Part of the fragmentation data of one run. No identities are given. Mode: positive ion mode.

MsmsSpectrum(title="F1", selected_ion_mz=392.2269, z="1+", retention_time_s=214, mass=[97.1108, 99.0481, 113.0629, 123.1478, 157.0950, 356.4350, 357.1920, 373.3939, 374.3094, 375.2065], I=[22, 27, 36, 18, 31, 17, 42, 21, 78, 100])

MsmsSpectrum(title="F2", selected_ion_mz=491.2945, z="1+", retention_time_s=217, mass=[123.0682, 157.1623, 362.2553, 417.0552, 432.2747, 434.3597, 457.2418, 473.5268, 474.4162, 475.2983], I=[31, 25, 52, 17, 44, 25, 37, 27, 100, 94])

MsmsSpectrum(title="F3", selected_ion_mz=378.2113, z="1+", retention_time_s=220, mass=[99.0503, 111.0650, 113.0173, 123.1418, 141.1158, 157.0698, 170.9089, 248.1478, 360.3165, 361.3022], I=[61, 38, 37, 47, 39, 38, 24, 44, 100, 64])

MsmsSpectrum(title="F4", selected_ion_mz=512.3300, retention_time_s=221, mass=[104.1067, 184.0732, 258.1098, 311.2574, 494.3238, 512.3337], I=[40, 100, 2, 2, 14, 71])

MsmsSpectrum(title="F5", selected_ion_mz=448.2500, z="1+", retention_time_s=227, mass=[97.0209, 99.0670, 115.0375, 169.0645, 318.1800, 392.1066, 413.3274, 429.5284, 430.4968, 431.2873], I=[14, 17, 16, 29, 38, 70, 33, 21, 51, 100])

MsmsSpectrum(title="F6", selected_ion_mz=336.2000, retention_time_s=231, mass=[97.0637, 123.0196, 168.0726, 222.1592, 272.3052, 276.1547, 290.2629, 300.3293, 318.2204, 319.1939], I=[9, 7, 35, 7, 6, 8, 9, 7, 100, 32])

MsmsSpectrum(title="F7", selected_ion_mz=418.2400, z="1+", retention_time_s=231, mass=[99.1320, 113.1093, 123.1033, 157.1595, 341.1884, 358.0190, 373.2984, 383.2518, 400.4351, 401.2309], I=[11, 8, 11, 12, 19, 8, 9, 33, 21, 100])

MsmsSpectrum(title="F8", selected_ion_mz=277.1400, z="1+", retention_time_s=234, mass=[57.0175, 149.0365, 165.1435, 203.0915, 205.0395, 219.1307, 221.1119, 241.1766, 259.1948, 260.1798], I=[4, 87, 9, 100, 40, 4, 11, 5, 28, 6])

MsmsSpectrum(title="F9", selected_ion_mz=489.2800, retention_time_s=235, mass=[359.2435, 401.3462, 429.1685, 431.2529, 453.3428, 454.2462, 470.4061, 471.3012, 472.2677, 480.7156], I=[14, 10, 23, 11, 20, 24, 13, 100, 52, 50])

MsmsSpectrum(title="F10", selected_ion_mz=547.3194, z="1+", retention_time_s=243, mass=[285.2535, 353.2660, 417.2663, 418.2673, 487.3488, 489.3702, 511.4438, 512.3858, 529.3704, 530.4223], I=[5, 5, 52, 22, 10, 5, 5, 7, 100, 60])

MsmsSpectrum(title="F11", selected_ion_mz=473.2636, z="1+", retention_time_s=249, mass=[341.1493, 343.2387, 385.2104, 413.1245, 427.2985, 437.3439, 438.2699, 454.2846, 455.2596, 456.3394], I=[14, 22, 17, 13, 18, 25, 15, 18, 100, 58])

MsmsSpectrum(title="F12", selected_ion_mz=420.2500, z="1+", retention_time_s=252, mass=[99.0516, 123.1558, 140.1589, 157.1405, 198.1861, 290.2374, 385.2094, 401.3443, 402.3862, 403.2867], I=[24, 15, 19, 26, 20, 16, 36, 32, 65, 100])

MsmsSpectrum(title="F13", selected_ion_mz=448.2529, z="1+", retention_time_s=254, mass=[157.0929, 169.0685, 318.2083, 391.2818, 392.1268, 413.1673, 429.3730, 430.4362, 431.2436, 448.2486], I=[3, 5, 7, 3, 100, 5, 3, 8, 17, 5])

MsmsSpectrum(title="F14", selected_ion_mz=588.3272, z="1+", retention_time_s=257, mass=[140.0639, 198.1573, 205.1062, 373.1658, 459.3232, 529.5977, 530.3464, 553.3325, 570.4045, 571.3636], I=[90, 12, 12, 27, 5, 16, 100, 8, 7, 14])

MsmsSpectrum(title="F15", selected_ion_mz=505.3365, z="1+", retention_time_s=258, mass=[112.1359, 140.0953, 166.1568, 198.1832, 279.2326, 306.8564, 308.1532, 447.2108, 487.2663, 488.3577], I=[3, 100, 2, 5, 12, 2, 40, 6, 4, 2])

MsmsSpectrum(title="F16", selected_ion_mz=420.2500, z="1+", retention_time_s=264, mass=[97.0955, 99.0650, 113.0562, 140.1131, 156.9953, 290.2418, 385.2237, 401.3022, 402.3133, 403.2538], I=[13, 22, 12, 13, 19, 13, 28, 17, 46, 100])

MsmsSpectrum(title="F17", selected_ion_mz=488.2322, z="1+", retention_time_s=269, mass=[166.0916, 286.1284, 340.1525, 368.1504, 375.1688, 453.2847, 470.2603, 471.2106], I=[11, 4, 100, 28, 91, 2, 60, 6])

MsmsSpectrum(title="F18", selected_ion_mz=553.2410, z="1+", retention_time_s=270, mass=[123.0416, 209.0779, 263.0885, 264.0920, 312.1553, 385.1351, 413.1562, 414.1597, 439.1284, 495.1905], I=[3, 1, 10, 1, 2, 5, 100, 26, 3, 6])

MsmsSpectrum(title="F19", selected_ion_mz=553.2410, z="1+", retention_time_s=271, mass=[385.2137, 413.2012, 414.1716, 423.2999, 439.3768, 465.2929, 493.2639, 495.2297, 534.4261, 535.2953], I=[6, 14, 7, 12, 6, 6, 9, 100, 7, 36])

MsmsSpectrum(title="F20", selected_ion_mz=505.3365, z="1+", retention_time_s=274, mass=[112.1291, 140.1022, 166.1856, 198.1490, 279.2066, 308.0893, 445.3181, 447.1466, 487.4048, 488.3785], I=[2, 100, 3, 4, 12, 41, 1, 8, 3, 2])

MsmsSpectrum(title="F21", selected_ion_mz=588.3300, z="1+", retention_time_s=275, mass=[140.0120, 198.2496, 205.0566, 373.1630, 528.3289, 529.6451, 530.3044, 553.3619, 570.4670, 571.3685], I=[81, 8, 4, 13, 4, 18, 100, 14, 15, 31])

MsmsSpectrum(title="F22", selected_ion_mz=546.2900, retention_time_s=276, mass=[123.1128, 373.3059, 406.0965, 416.2581, 469.2652, 488.2577, 511.2207, 527.3457, 528.4379, 529.3221], I=[2, 2, 2, 2, 3, 100, 13, 2, 8, 22])

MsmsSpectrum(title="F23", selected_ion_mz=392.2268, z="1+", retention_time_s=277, mass=[99.0322, 111.0248, 113.0487, 115.0732, 157.0541, 262.2230, 357.2214, 373.3487, 374.3015, 375.2127], I=[30, 17, 28, 18, 29, 18, 27, 23, 100, 99])

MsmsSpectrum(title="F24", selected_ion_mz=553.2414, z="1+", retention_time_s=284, mass=[237.1653, 309.2674, 365.2597, 423.2168, 465.3748, 493.3290, 495.2893, 517.5082, 534.3865, 535.3626], I=[14, 21, 20, 33, 19, 42, 79, 20, 22, 100])

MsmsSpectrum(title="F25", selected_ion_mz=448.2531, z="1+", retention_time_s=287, mass=[97.0726, 99.0419, 115.1051, 169.0633, 318.1970, 355.6928, 413.3534, 429.3799, 430.3536, 431.2240], I=[15, 15, 16, 26, 35, 21, 26, 29, 48, 100])

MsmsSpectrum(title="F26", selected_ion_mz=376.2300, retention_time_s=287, mass=[97.0545, 99.0159, 113.0254, 123.0752, 141.0931, 157.0610, 169.1380, 341.0963, 358.3396, 359.1793], I=[14, 40, 11, 10, 8, 47, 8, 40, 24, 100])

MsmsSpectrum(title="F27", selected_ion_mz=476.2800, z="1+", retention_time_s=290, mass=[113.0336, 123.0739, 157.1168, 346.2636, 399.2731, 416.3139, 441.2993, 457.4368, 458.4080, 459.3063], I=[8, 9, 8, 11, 9, 6, 17, 14, 23, 100])

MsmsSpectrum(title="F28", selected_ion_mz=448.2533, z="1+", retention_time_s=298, mass=[113.0495, 115.0871, 123.0583, 169.0831, 318.2852, 355.7238, 413.3246, 429.3348, 430.3288, 431.2294], I=[18, 18, 22, 36, 38, 33, 38, 35, 71, 100])

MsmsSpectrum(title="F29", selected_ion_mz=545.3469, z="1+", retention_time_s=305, mass=[457.3880, 468.5213, 485.2972, 486.5091, 501.3673, 509.2601, 510.3972, 526.5814, 527.3834, 528.3145], I=[19, 15, 24, 16, 17, 23, 25, 22, 100, 69])

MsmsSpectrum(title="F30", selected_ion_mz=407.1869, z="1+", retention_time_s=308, mass=[123.1275, 293.1790, 319.2391, 347.1828, 349.1382, 361.2661, 371.3724, 388.4360, 389.3177, 390.3287], I=[7, 8, 12, 15, 56, 12, 12, 16, 100, 8])

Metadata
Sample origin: Homo sapiens
Mass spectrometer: LTQ Velos ETD
Run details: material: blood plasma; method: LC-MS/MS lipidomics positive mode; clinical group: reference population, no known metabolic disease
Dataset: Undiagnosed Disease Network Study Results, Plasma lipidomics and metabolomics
